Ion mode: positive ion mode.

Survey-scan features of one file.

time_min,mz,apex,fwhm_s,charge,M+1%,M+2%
8.15,356.284,1.5e3,20,-,-,-
8.15,380.208,8.9e3,3,1,25,39
8.15,265.253,5.3e3,3,1,22,-
8.15,876.571,4.7e3,12,1,46,-
8.15,608.466,3.7e3,12,-,-,-
8.15,852.558,2.5e3,12,-,-,-
8.15,597.341,1.8e3,51,1,41,-
8.15,553.312,1.7e3,58,-,-,-
8.15,682.569,1.5e3,3,-,-,-
8.16,750.539,4.4e3,35,-,-,-
8.16,158.154,2.9e3,100,-,-,-
8.16,598.490,2.8e3,3,-,-,-
8.16,865.525,1.9e3,11,-,-,-
8.16,667.487,1.7e3,5,-,-,-
8.17,714.506,2.8e3,17,1,27,-
8.18,100.075,1.7e3,2,-,-,-
8.18,284.295,4.5e3,2,-,-,-
8.18,554.463,3.4e3,3,1,33,-
8.18,332.329,1.6e3,37,-,-,-
8.19,559.391,1.8e3,3,-,-,-
8.19,706.590,7.6e3,28,-,-,-
8.19,354.284,6.6e3,81,-,-,-
8.19,792.567,2.7e3,9,-,-,-
8.19,517.387,1.8e3,9,-,-,-
8.20,400.304,4.3e3,55,-,-,-
8.20,510.435,3.9e3,3,1,25,-
8.20,728.570,5.3e3,10,-,-,-
8.20,720.580,1.7e3,3,-,-,-
8.21,384.307,2.0e3,3,-,-,-
8.21,353.148,1.7e3,3,-,-,-
8.21,471.363,5.5e3,2,-,-,-
8.21,466.409,2.7e3,3,-,-,-
8.21,271.151,2.2e3,7,-,-,-
8.21,283.175,1.8e3,25,-,-,-
8.22,681.576,3.7e3,3,1,53,-
8.22,559.383,1.9e3,24,-,-,-
8.22,604.441,2.3e3,9,-,-,-
8.22,421.232,2.2e3,26,-,-,-
8.22,429.335,1.9e3,3,-,-,-
8.22,228.270,1.6e3,6,-,-,-
